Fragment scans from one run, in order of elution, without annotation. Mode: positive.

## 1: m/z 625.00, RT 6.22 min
Peak	ProductMz	Height
1	269.081	999
2	477.303	239
3	329.136	232
4	254.057	190
5	270.085	188
6	461.142	176
7	237.055	171
8	253.050	157
9	213.091	144
10	447.256	138
11	519.388	118
12	226.063	110
13	433.277	87
14	197.060	87
15	265.107	73
16	381.131	63
17	406.304	63
18	118.042	59
19	478.307	53
20	421.183	49
21	207.066	47
22	405.189	46
23	441.337	44
24	619.439	40
25	198.067	39
26	225.055	39
27	269.247	38
28	330.140	38

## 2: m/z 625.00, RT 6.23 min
Peak	ProductMz	Height
1	269.082	999
2	254.057	223
3	270.085	220
4	237.055	200
5	477.303	191
6	253.050	186
7	213.091	164
8	329.136	130
9	226.063	129
10	461.142	125
11	197.060	95
12	447.256	85
13	519.388	72
14	118.041	68
15	406.304	65
16	433.276	63
17	619.440	60
18	198.067	48
19	269.247	46
20	265.108	45
21	405.189	45
22	225.055	42
23	291.064	42
24	478.306	41
25	181.065	40
26	136.015	40
27	107.049	36
28	270.225	34

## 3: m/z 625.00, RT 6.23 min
Peak	ProductMz	Height
1	269.081	999
2	254.057	213
3	237.055	190
4	253.050	183
5	213.092	162
6	477.303	150
7	270.085	130
8	226.063	125
9	197.060	97
10	461.142	97
11	118.042	70
12	619.440	66
13	329.136	59
14	447.256	56
15	291.063	51
16	406.304	48
17	198.067	46
18	225.055	45
19	433.277	44
20	405.189	40
21	136.016	38
22	181.066	37
23	519.387	35
24	107.050	35
25	255.062	34
26	238.159	34
27	478.307	34
28	238.059	31

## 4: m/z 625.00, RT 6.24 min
Peak	ProductMz	Height
1	269.081	999
2	254.057	164
3	237.055	145
4	270.085	139
5	253.050	134
6	213.092	123
7	477.303	117
8	226.063	93
9	461.142	85
10	197.060	72
11	619.440	52
12	118.042	51
13	238.159	43
14	291.063	41
15	447.257	39
16	198.067	36
17	225.055	33
18	181.066	29
19	433.277	29
20	136.016	28
21	405.188	27
22	406.304	27
23	265.108	26
24	255.062	25
25	478.307	25
26	107.050	25
27	329.136	23
28	238.059	22

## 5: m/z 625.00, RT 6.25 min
Peak	ProductMz	Height
1	269.082	999
2	254.057	235
3	270.085	231
4	237.056	206
5	477.304	200
6	253.050	194
7	213.091	170
8	461.142	161
9	226.063	135
10	197.060	103
11	238.159	88
12	118.042	74
13	619.441	67
14	447.256	58
15	265.108	57
16	291.064	53
17	198.067	49
18	269.247	49
19	225.055	46
20	478.307	44
21	136.016	40
22	181.066	40
23	433.277	39
24	421.183	37
25	107.050	37
26	207.066	37
27	255.062	36
28	607.330	35

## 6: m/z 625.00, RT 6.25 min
Peak	ProductMz	Height
1	269.082	999
2	477.303	255
3	461.142	213
4	254.057	202
5	270.085	195
6	237.055	181
7	253.050	167
8	213.092	152
9	226.063	114
10	238.159	104
11	265.107	98
12	197.060	85
13	447.257	68
14	118.042	64
15	222.128	59
16	607.330	57
17	478.307	56
18	207.066	56
19	619.440	52
20	421.183	52
21	462.145	46
22	433.277	45
23	149.024	44
24	198.067	42
25	269.247	42
26	491.282	42
27	225.055	38
28	291.063	37

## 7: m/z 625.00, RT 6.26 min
Peak	ProductMz	Height
1	269.081	999
2	477.303	386
3	461.142	313
4	270.085	164
5	254.057	164
6	265.108	162
7	237.056	153
8	253.050	137
9	213.092	126
10	222.128	121
11	238.159	115
12	226.063	97
13	207.066	93
14	607.330	93
15	447.256	85
16	421.184	82
17	478.307	82
18	197.060	74
19	152.107	69
20	149.024	67
21	462.146	65
22	491.282	64
23	433.277	59
24	118.042	52
25	535.308	46
26	252.176	42
27	619.440	39
28	254.191	37

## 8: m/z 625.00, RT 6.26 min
Peak	ProductMz	Height
1	269.081	999
2	477.303	779
3	461.142	581
4	152.107	360
5	265.107	327
6	222.128	293
7	207.065	196
8	292.188	178
9	238.160	177
10	478.307	173
11	270.085	164
12	421.183	162
13	254.057	162
14	124.112	160
15	607.330	156
16	237.056	150
17	447.256	150
18	149.023	145
19	491.281	141
20	462.145	125
21	253.050	125
22	213.091	115
23	254.191	106
24	520.206	101
25	226.063	97
26	535.308	95
27	433.277	91
28	252.176	80

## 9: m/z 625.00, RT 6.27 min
Peak	ProductMz	Height
1	477.303	999
2	152.107	772
3	461.142	612
4	269.081	527
5	292.188	382
6	124.112	346
7	222.128	337
8	265.108	337
9	207.065	220
10	478.307	211
11	491.281	206
12	149.023	178
13	421.183	176
14	485.178	173
15	238.159	169
16	254.191	160
17	447.255	157
18	521.329	155
19	571.179	152
20	535.309	135
21	100.112	129
22	607.328	129
23	462.145	126
24	574.324	111
25	107.086	107
26	577.196	104
27	433.277	102
28	520.206	101

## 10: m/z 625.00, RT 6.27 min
Peak	ProductMz	Height
1	477.303	999
2	152.107	968
3	292.189	493
4	461.142	464
5	124.112	439
6	485.179	395
7	571.178	303
8	222.128	270
9	491.282	261
10	269.082	260
11	265.107	251
12	521.329	230
13	478.307	219
14	207.066	200
15	238.159	186
16	254.191	181
17	421.183	173
18	149.023	166
19	577.195	157
20	100.112	152
21	455.352	149
22	447.256	137
23	535.308	136
24	574.326	127
25	107.085	120
26	153.109	106
27	79.055	102
28	258.221	97

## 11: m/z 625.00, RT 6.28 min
Peak	ProductMz	Height
1	477.304	999
2	152.107	918
3	485.179	668
4	571.179	497
5	292.189	494
6	124.112	404
7	461.142	388
8	521.329	343
9	491.283	335
10	222.128	223
11	455.352	218
12	478.307	216
13	577.195	214
14	254.191	199
15	421.184	190
16	238.160	190
17	265.108	188
18	207.066	184
19	149.024	182
20	535.309	153
21	486.182	152
22	100.112	150
23	269.081	143
24	572.181	139
25	447.256	130
26	107.086	128
27	258.222	102
28	252.175	99

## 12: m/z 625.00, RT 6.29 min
Peak	ProductMz	Height
1	477.303	999
2	485.178	811
3	571.178	648
4	152.107	629
5	521.329	417
6	491.282	393
7	461.142	340
8	292.189	332
9	124.112	270
10	478.307	214
11	577.195	213
12	455.351	202
13	149.023	200
14	207.066	194
15	254.191	192
16	486.182	191
17	421.183	177
18	222.128	177
19	265.107	166
20	572.182	158
21	238.158	158
22	535.309	155
23	427.229	138
24	281.115	130
25	447.255	125
26	269.082	115
27	258.222	112
28	100.112	105

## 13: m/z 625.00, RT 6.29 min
Peak	ProductMz	Height
1	477.303	999
2	485.178	740
3	571.179	657
4	521.330	560
5	491.282	444
6	152.107	335
7	461.142	330
8	149.024	233
9	478.306	220
10	207.066	214
11	292.189	195
12	265.107	186
13	421.183	182
14	486.183	181
15	254.191	179
16	222.128	171
17	572.182	171
18	577.195	167
19	535.309	156
20	455.351	146
21	281.115	141
22	427.230	136
23	522.333	136
24	124.112	128
25	238.160	128
26	258.222	121
27	447.256	118
28	268.206	117

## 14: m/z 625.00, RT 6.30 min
Peak	ProductMz	Height
1	477.303	999
2	521.329	749
3	485.178	511
4	571.178	504
5	491.283	452
6	461.142	341
7	149.024	278
8	207.066	266
9	265.108	240
10	478.307	205
11	268.207	196
12	535.309	174
13	222.128	170
14	522.332	167
15	421.183	149
16	261.111	137
17	427.230	136
18	453.116	135
19	572.182	135
20	152.108	132
21	254.191	129
22	281.115	125
23	305.101	120
24	258.222	118
25	486.182	116
26	455.351	111
27	577.195	105
28	447.255	101

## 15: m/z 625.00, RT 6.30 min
Peak	ProductMz	Height
1	477.303	999
2	521.329	945
3	491.282	459
4	571.179	369
5	461.141	362
6	149.023	338
7	265.107	309
8	207.065	295
9	268.206	291
10	485.178	259
11	478.306	222
12	522.332	218
13	453.116	207
14	535.307	175
15	222.128	172
16	305.100	162
17	261.111	155
18	401.214	140
19	258.222	134
20	254.191	127
21	114.092	108
22	421.183	102
23	427.229	102
24	270.221	97
25	572.182	96
26	281.116	96
27	492.285	95
28	433.148	90

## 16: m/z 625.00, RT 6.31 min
Peak	ProductMz	Height
1	521.329	999
2	477.303	872
3	491.283	414
4	265.108	327
5	461.142	320
6	149.023	316
7	207.066	312
8	268.207	298
9	571.178	241
10	522.333	235
11	453.116	232
12	478.307	184
13	535.308	164
14	305.100	160
15	222.128	157
16	401.214	155
17	258.222	140
18	261.111	126
19	607.330	116
20	361.285	110
21	331.275	105
22	254.191	105
23	270.222	100
24	114.092	97
25	112.112	84
26	492.287	84
27	353.229	83
28	579.334	82

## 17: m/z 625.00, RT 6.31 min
Peak	ProductMz	Height
1	521.329	999
2	477.303	728
3	491.282	369
4	265.107	297
5	149.024	277
6	461.142	270
7	207.065	262
8	522.332	236
9	571.178	227
10	268.206	199
11	453.116	177
12	258.222	172
13	331.274	163
14	478.307	162
15	535.308	144
16	607.329	132
17	305.100	123
18	222.127	119
19	401.214	112
20	254.191	111
21	361.286	107
22	353.229	97
23	270.222	96
24	114.092	91
25	266.191	87
26	492.285	87
27	579.335	81
28	284.068	80

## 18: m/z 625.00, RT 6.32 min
Peak	ProductMz	Height
1	521.329	999
2	477.303	635
3	491.282	358
4	522.333	237
5	265.107	227
6	149.023	217
7	461.142	210
8	258.222	209
9	207.066	209
10	571.178	199
11	380.184	198
12	331.274	194
13	284.069	179
14	299.092	147
15	535.308	135
16	478.307	135
17	607.329	133
18	254.191	116
19	353.229	115
20	268.207	107
21	453.116	96
22	381.194	94
23	229.086	91
24	579.333	90
25	270.221	86
26	361.285	78
27	114.092	78
28	319.199	75

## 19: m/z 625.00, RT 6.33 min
Peak	ProductMz	Height
1	521.329	999
2	477.304	546
3	380.183	407
4	491.283	339
5	284.069	319
6	522.334	240
7	299.092	235
8	258.222	233
9	331.275	202
10	265.108	184
11	149.024	181
12	461.142	181
13	207.066	171
14	381.193	158
15	571.180	149
16	353.229	133
17	254.191	122
18	478.307	121
19	607.330	120
20	535.309	119
21	345.204	117
22	266.192	97
23	229.086	91
24	579.336	89
25	493.169	84
26	615.278	75
27	270.221	73
28	252.176	72

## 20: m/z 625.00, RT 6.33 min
Peak	ProductMz	Height
1	521.329	999
2	380.183	653
3	477.303	480
4	284.068	387
5	299.091	303
6	491.283	303
7	522.333	244
8	258.222	209
9	381.190	195
10	149.023	195
11	265.107	178
12	345.203	174
13	493.168	167
14	207.065	163
15	331.274	155
16	254.191	139
17	353.229	132
18	535.308	126
19	461.142	122
20	607.329	109
21	266.191	108
22	519.387	101
23	478.306	99
24	579.335	95
25	252.176	84
26	571.178	83
27	121.029	76
28	270.221	76

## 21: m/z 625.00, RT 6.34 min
Peak	ProductMz	Height
1	521.330	999
2	380.183	860
3	477.303	404
4	149.024	402
5	284.068	362
6	299.092	295
7	493.168	269
8	491.283	253
9	522.333	250
10	207.066	219
11	381.189	218
12	345.204	200
13	265.107	177
14	258.222	175
15	121.029	173
16	254.191	137
17	535.308	129
18	519.388	125
19	266.191	119
20	252.175	106
21	353.230	104
22	579.334	100
23	461.142	96
24	607.329	91
25	331.274	85
26	478.306	81
27	270.222	77
28	114.092	77

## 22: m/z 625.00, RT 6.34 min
Peak	ProductMz	Height
1	521.329	999
2	149.024	961
3	380.184	948
4	395.074	465
5	207.066	397
6	121.029	396
7	493.168	385
8	477.304	348
9	284.069	261
10	522.333	244
11	381.188	229
12	265.107	224
13	491.282	214
14	299.092	212
15	345.204	161
16	252.176	136
17	258.222	135
18	535.309	133
19	266.192	128
20	417.055	110
21	254.191	107
22	579.335	98
23	519.388	93
24	607.330	88
25	396.077	86
26	453.117	85
27	204.982	84
28	494.172	83

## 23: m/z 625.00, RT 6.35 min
Peak	ProductMz	Height
1	149.024	999
2	395.073	842
3	521.329	525
4	380.183	449
5	121.029	384
6	207.066	365
7	493.168	261
8	396.077	158
9	477.303	150
10	265.107	146
11	522.333	124
12	381.188	109
13	491.282	99
14	417.056	89
15	150.027	84
16	411.038	78
17	204.981	74
18	252.175	70
19	535.308	69
20	284.068	69
21	229.050	65
22	299.091	62
23	345.203	60
24	266.192	58
25	494.172	58
26	453.115	57
27	258.222	56
28	444.163	53

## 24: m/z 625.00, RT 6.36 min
Peak	ProductMz	Height
1	395.074	999
2	149.024	919
3	121.029	352
4	207.066	321
5	521.330	321
6	380.183	200
7	396.078	190
8	493.168	178
9	265.108	96
10	477.304	89
11	522.333	78
12	150.027	73
13	411.040	71
14	151.033	59
15	417.056	59
16	229.049	55
17	355.082	53
18	204.981	52
19	491.282	52
20	381.187	47
21	535.308	44
22	444.163	41
23	252.175	40
24	494.173	40
25	297.040	39
26	395.274	37
27	65.039	36
28	352.997	36

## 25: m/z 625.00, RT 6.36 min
Peak	ProductMz	Height
1	395.074	999
2	149.024	877
3	121.029	330
4	207.066	297
5	521.329	274
6	396.077	187
7	493.168	137
8	151.033	98
9	380.184	95
10	265.107	81
11	150.027	73
12	522.333	67
13	411.039	65
14	477.304	64
15	417.056	54
16	229.049	54
17	355.082	51
18	204.981	45
19	491.283	43
20	535.310	41
21	395.274	38
22	297.040	36
23	352.997	34
24	65.039	33
25	565.355	33
26	149.147	32
27	208.069	31
28	579.335	30

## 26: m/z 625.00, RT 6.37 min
Peak	ProductMz	Height
1	395.074	999
2	149.024	891
3	121.029	329
4	521.330	294
5	207.066	286
6	151.033	189
7	396.078	187
8	493.169	123
9	265.107	75
10	411.040	72
11	150.027	72
12	522.333	72
13	477.303	62
14	565.356	56
15	417.056	55
16	222.129	54
17	204.981	47
18	355.082	47
19	535.309	47
20	229.049	45
21	380.184	44
22	491.282	40
23	395.275	37
24	233.112	37
25	297.040	36
26	579.335	35
27	352.998	34
28	65.039	34

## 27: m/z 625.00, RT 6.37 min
Peak	ProductMz	Height
1	149.024	999
2	395.074	959
3	521.329	467
4	151.033	353
5	121.029	349
6	207.066	310
7	396.077	180
8	493.169	133
9	222.128	132
10	565.355	130
11	522.333	116
12	477.303	94
13	411.040	93
14	535.309	93
15	265.108	86
16	150.027	80
17	233.112	78
18	417.056	78
19	204.981	72
20	236.144	62
21	491.281	57
22	579.334	56
23	607.329	53
24	229.049	52
25	254.191	52
26	511.141	48
27	258.222	46
28	355.082	46

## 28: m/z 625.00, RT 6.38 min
Peak	ProductMz	Height
1	149.024	999
2	521.329	781
3	395.073	641
4	151.033	576
5	121.029	323
6	222.128	296
7	207.065	286
8	565.355	279
9	535.308	188
10	522.333	183
11	493.168	163
12	477.303	142
13	236.143	135
14	511.141	130
15	233.112	122
16	411.041	114
17	396.077	113
18	265.107	107
19	607.329	96
20	455.351	92
21	579.334	92
22	417.056	89
23	491.282	87
24	254.192	84
25	258.222	82
26	489.159	76
27	150.027	72
28	566.359	72

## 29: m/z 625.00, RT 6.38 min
Peak	ProductMz	Height
1	521.330	999
2	149.024	680
3	151.033	537
4	565.355	463
5	222.128	420
6	455.225	279
7	535.309	255
8	522.334	238
9	395.074	235
10	230.118	227
11	236.143	223
12	121.029	212
13	207.065	210
14	493.168	203
15	148.040	196
16	511.142	182
17	477.304	161
18	579.336	129
19	419.328	126
20	233.112	125
21	455.351	125
22	265.107	124
23	566.359	124
24	607.329	120
25	411.046	118
26	489.160	110
27	254.191	108
28	258.222	108

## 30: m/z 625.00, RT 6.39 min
Peak	ProductMz	Height
1	521.329	999
2	455.225	617
3	565.356	568
4	149.024	431
5	230.118	425
6	222.128	399
7	148.040	368
8	493.168	334
9	151.033	331
10	236.143	302
11	535.309	283
12	522.333	241
13	207.065	171
14	477.303	164
15	265.108	163
16	419.328	152
17	566.359	144
18	579.335	142
19	511.142	137
20	456.228	134
21	461.215	118
22	607.329	114
23	254.191	112
24	270.222	112
25	258.222	107
26	607.206	104
27	121.028	102
28	252.175	96

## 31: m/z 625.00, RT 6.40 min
Peak	ProductMz	Height
1	521.330	999
2	455.225	924
3	565.356	726
4	230.118	596
5	493.169	573
6	148.040	475
7	149.024	356
8	236.144	336
9	222.128	310
10	535.309	294
11	522.333	230
12	265.108	230
13	456.229	210
14	566.359	197
15	461.216	179
16	207.066	171
17	151.033	152
18	579.334	146
19	607.206	146
20	419.328	139
21	477.303	136
22	267.121	122
23	252.176	120
24	258.222	117
25	254.191	117
26	494.172	113
27	270.222	110
28	211.094	102

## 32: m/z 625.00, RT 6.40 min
Peak	ProductMz	Height
1	521.330	999
2	455.225	963
3	565.356	860
4	493.168	833
5	230.118	609
6	148.040	503
7	236.143	359
8	265.108	350
9	149.024	340
10	535.309	301
11	461.215	275
12	522.333	234
13	566.359	229
14	207.066	211
15	456.229	203
16	222.127	202
17	494.172	179
18	272.237	177
19	607.205	166
20	252.175	161
21	579.335	155
22	258.223	141
23	270.222	125
24	254.191	118
25	316.192	118
26	267.121	113
27	477.303	108
28	231.121	106

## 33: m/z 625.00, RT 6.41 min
Peak	ProductMz	Height
1	493.168	999
2	521.330	988
3	565.356	972
4	455.225	678
5	230.118	454
6	265.107	400
7	461.215	363
8	148.040	362
9	236.144	314
10	149.024	296
11	535.308	286
12	272.237	269
13	566.359	255
14	207.066	235
15	522.333	233
16	494.172	213
17	252.175	168
18	579.334	157
19	316.191	153
20	456.229	148
21	222.129	143
22	258.223	133
23	270.222	125
24	607.206	122
25	254.191	119
26	441.211	105
27	201.047	97
28	84.960	92

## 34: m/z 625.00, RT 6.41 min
Peak	ProductMz	Height
1	565.356	999
2	493.168	975
3	521.330	866
4	265.108	428
5	461.216	417
6	455.225	332
7	272.238	278
8	149.024	259
9	535.309	256
10	566.360	256
11	230.118	247
12	236.144	225
13	207.066	223
14	494.173	216
15	522.334	203
16	148.040	186
17	579.335	149
18	252.175	138
19	270.222	128
20	258.223	124
21	316.192	112
22	254.192	106
23	462.221	95
24	497.143	93
25	84.960	84
26	441.211	82
27	222.128	82
28	114.092	81

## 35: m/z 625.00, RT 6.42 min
Peak	ProductMz	Height
1	565.356	999
2	493.168	852
3	521.330	756
4	461.215	412
5	265.108	372
6	272.238	280
7	566.360	270
8	535.309	261
9	149.024	218
10	207.066	212
11	522.334	186
12	494.172	184
13	236.144	166
14	579.335	150
15	497.143	148
16	455.225	140
17	270.222	130
18	258.222	117
19	480.256	115
20	252.175	105
21	230.118	101
22	462.219	98
23	254.190	94
24	84.960	87
25	148.040	85
26	266.191	83
27	201.047	81
28	114.092	76

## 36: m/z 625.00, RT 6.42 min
Peak	ProductMz	Height
1	565.355	999
2	493.168	652
3	521.329	648
4	265.107	295
5	461.215	293
6	566.359	259
7	535.309	240
8	272.238	203
9	207.066	181
10	149.024	170
11	480.257	166
12	497.142	159
13	522.333	153
14	579.334	139
15	494.171	134
16	258.222	122
17	270.222	114
18	236.144	103
19	266.192	87
20	84.960	83
21	254.191	82
22	279.094	77
23	252.175	74
24	623.359	73
25	114.092	70
26	201.046	69
27	462.220	66
28	455.226	60

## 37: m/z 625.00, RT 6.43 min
Peak	ProductMz	Height
1	565.356	999
2	521.329	577
3	493.169	446
4	566.359	264
5	265.108	227
6	535.308	206
7	461.216	171
8	207.066	159
9	149.024	158
10	480.257	150
11	497.143	148
12	272.238	142
13	579.335	141
14	522.332	130
15	258.222	110
16	270.222	101
17	494.172	93
18	266.192	90
19	254.191	83
20	84.960	79
21	252.176	78
22	623.361	73
23	201.047	70
24	279.094	69
25	114.091	63
26	236.143	60
27	240.175	58
28	112.112	55

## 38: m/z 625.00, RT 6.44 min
Peak	ProductMz	Height
1	565.356	999
2	521.330	484
3	493.169	266
4	566.359	262
5	535.309	182
6	265.108	154
7	149.024	146
8	579.334	124
9	207.066	124
10	497.143	115
11	522.333	110
12	258.222	99
13	480.256	97
14	266.192	92
15	270.222	86
16	461.216	85
17	272.238	82
18	254.191	76
19	623.361	74
20	252.177	72
21	84.960	71
22	519.387	65
23	279.094	64
24	240.175	63
25	201.047	61
26	114.092	60
27	494.173	54
28	112.113	50

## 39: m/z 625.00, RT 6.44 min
Peak	ProductMz	Height
1	565.356	999
2	521.330	467
3	566.360	265
4	493.169	183
5	519.388	181
6	535.308	167
7	207.066	136
8	149.024	132
9	579.335	128
10	265.108	124
11	522.334	108
12	258.223	104
13	270.223	98
14	623.362	87
15	497.143	83
16	266.192	79
17	279.095	77
18	252.176	75
19	84.960	74
20	201.048	74
21	254.192	74
22	609.383	72
23	480.258	71
24	240.175	61
25	272.238	60
26	517.242	59
27	555.244	59
28	114.092	58

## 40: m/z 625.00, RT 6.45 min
Peak	ProductMz	Height
1	565.356	999
2	521.330	410
3	519.388	299
4	566.360	268
5	437.342	192
6	493.169	161
7	149.023	140
8	535.308	139
9	207.066	130
10	579.335	128
11	265.107	115
12	609.381	112
13	258.223	110
14	455.352	108
15	520.389	99
16	522.334	91
17	270.222	90
18	623.360	87
19	252.175	84
20	201.047	80
21	517.243	76
22	254.192	74
23	279.094	73
24	419.331	72
25	84.961	72
26	498.229	67
27	266.190	65
28	555.242	64

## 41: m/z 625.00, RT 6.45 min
Peak	ProductMz	Height
1	565.356	999
2	437.342	406
3	521.330	390
4	519.388	369
5	566.359	259
6	455.352	242
7	493.169	200
8	149.024	177
9	609.382	160
10	419.331	153
11	579.335	146
12	535.309	140
13	182.118	130
14	498.230	128
15	207.066	123
16	265.107	119
17	258.223	112
18	438.345	109
19	303.204	108
20	520.389	102
21	205.098	101
22	623.360	94
23	270.222	93
24	517.243	92
25	522.333	88
26	148.041	88
27	252.175	87
28	279.094	86

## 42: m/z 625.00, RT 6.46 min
Peak	ProductMz	Height
1	565.356	999
2	437.342	535
3	521.331	339
4	455.352	330
5	519.388	285
6	182.118	275
7	566.360	272
8	303.205	264
9	493.169	232
10	609.382	219
11	419.331	206
12	149.024	193
13	438.346	166
14	498.230	160
15	148.040	156
16	579.335	154
17	207.066	150
18	100.040	145
19	205.098	143
20	230.118	138
21	535.309	125
22	265.107	124
23	258.222	109
24	473.362	108
25	623.361	96
26	520.391	96
27	613.373	93
28	456.357	91

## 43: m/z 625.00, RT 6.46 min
Peak	ProductMz	Height
1	565.356	999
2	437.341	509
3	182.118	440
4	303.205	434
5	455.351	292
6	609.381	289
7	521.330	286
8	493.168	261
9	566.359	247
10	100.039	239
11	148.040	217
12	149.024	207
13	230.118	203
14	419.330	190
15	519.388	184
16	579.335	171
17	498.229	169
18	205.097	158
19	438.345	150
20	207.066	149
21	265.107	138
22	258.222	120
23	571.180	117
24	535.308	116
25	270.221	101
26	623.361	100
27	254.192	97
28	473.362	89

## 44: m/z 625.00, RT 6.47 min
Peak	ProductMz	Height
1	565.356	999
2	182.118	552
3	303.205	517
4	437.342	394
5	609.381	359
6	100.040	300
7	566.359	267
8	521.329	255
9	493.168	253
10	455.352	243
11	148.039	242
12	571.179	240
13	230.118	219
14	149.024	212
15	579.335	185
16	207.066	153
17	205.098	150
18	419.331	135
19	265.107	128
20	258.222	121
21	498.229	112
22	519.387	112
23	438.345	111
24	270.222	107
25	254.192	106
26	623.362	98
27	304.207	95
28	535.309	94

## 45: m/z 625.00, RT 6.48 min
Peak	ProductMz	Height
1	565.356	999
2	182.118	493
3	303.205	456
4	609.382	430
5	571.178	334
6	100.040	273
7	566.359	251
8	521.329	235
9	437.341	231
10	493.168	220
11	148.040	207
12	579.335	201
13	149.024	195
14	230.118	181
15	207.065	154
16	455.352	128
17	265.108	125
18	234.128	125
19	270.222	122
20	254.192	120
21	258.223	119
22	610.385	117
23	329.136	103
24	439.357	102
25	623.361	102
26	205.098	96
27	419.331	89
28	304.208	85

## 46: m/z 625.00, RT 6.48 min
Peak	ProductMz	Height
1	565.356	999
2	609.382	525
3	182.118	359
4	571.180	352
5	303.205	345
6	455.225	300
7	329.137	253
8	566.359	251
9	439.357	243
10	579.336	212
11	521.330	211
12	149.024	189
13	234.128	189
14	100.040	188
15	207.066	177
16	493.169	164
17	569.128	147
18	610.385	145
19	148.040	139
20	254.191	130
21	258.222	125
22	265.108	121
23	270.222	120
24	623.361	118
25	230.119	116
26	437.342	111
27	421.346	110
28	520.372	92

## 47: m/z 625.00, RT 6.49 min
Peak	ProductMz	Height
1	565.356	999
2	455.226	906
3	609.382	657
4	329.137	503
5	439.357	402
6	571.179	275
7	566.360	268
8	149.024	242
9	579.336	226
10	234.129	223
11	207.066	220
12	521.331	219
13	182.118	215
14	569.128	198
15	456.230	195
16	303.205	186
17	520.373	186
18	421.346	185
19	610.386	170
20	265.107	166
21	493.169	150
22	254.191	145
23	270.222	134
24	258.223	123
25	623.361	121
26	440.360	116
27	499.239	112
28	100.040	108

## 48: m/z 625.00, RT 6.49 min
Peak	ProductMz	Height
1	455.225	999
2	565.356	627
3	329.137	492
4	609.382	459
5	439.357	287
6	456.229	215
7	207.066	176
8	149.024	172
9	566.359	169
10	520.372	158
11	265.107	148
12	579.336	146
13	461.142	140
14	234.128	138
15	521.331	131
16	610.386	130
17	421.347	121
18	569.128	113
19	571.179	113
20	270.222	98
21	254.191	95
22	330.141	92
23	493.169	88
24	440.361	86
25	258.223	83
26	597.378	82
27	128.063	82
28	91.054	81

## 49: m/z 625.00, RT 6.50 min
Peak	ProductMz	Height
1	455.226	999
2	329.137	556
3	565.356	517
4	609.382	458
5	149.024	216
6	456.229	210
7	461.142	206
8	439.357	198
9	207.066	193
10	265.108	165
11	566.360	139
12	610.386	129
13	579.336	124
14	520.372	120
15	521.331	100
16	330.140	95
17	234.128	94
18	91.055	90
19	421.347	86
20	270.223	85
21	105.034	73
22	128.063	73
23	623.362	72
24	254.191	69
25	471.192	66
26	171.102	66
27	258.223	65
28	155.086	65

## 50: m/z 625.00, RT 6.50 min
Peak	ProductMz	Height
1	455.225	999
2	329.137	767
3	609.383	600
4	565.356	574
5	461.142	384
6	149.024	333
7	265.108	287
8	207.066	266
9	456.229	213
10	610.386	163
11	566.360	146
12	579.335	145
13	439.357	142
14	330.140	131
15	541.169	118
16	105.034	116
17	521.331	115
18	91.055	112
19	289.189	110
20	313.106	102
21	520.373	97
22	270.222	97
23	439.099	92
24	254.191	87
25	623.361	86
26	341.067	84
27	128.063	83
28	258.222	78

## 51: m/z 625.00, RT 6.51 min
Peak	ProductMz	Height
1	329.136	999
2	609.382	834
3	455.225	762
4	565.356	705
5	461.142	559
6	149.024	477
7	265.108	434
8	207.066	390
9	541.168	361
10	610.385	237
11	289.189	217
12	566.359	190
13	579.335	185
14	313.105	182
15	456.229	165
16	330.140	165
17	105.034	150
18	521.332	150
19	91.055	139
20	439.100	136
21	270.222	130
22	341.067	126
23	623.362	117
24	462.145	112
25	254.191	107
26	128.062	102
27	252.176	97
28	135.045	97

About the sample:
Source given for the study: cover crops
Study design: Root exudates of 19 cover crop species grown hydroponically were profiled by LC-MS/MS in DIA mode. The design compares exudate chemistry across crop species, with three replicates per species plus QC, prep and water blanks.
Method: UPLC T3 column, positive mode, Q-TOF DIA
Material: root exudate
Setting: hydroponic
Study: CoverCrop RootExudates LCMS/MS DIA
Keywords: cover crops, root exudates
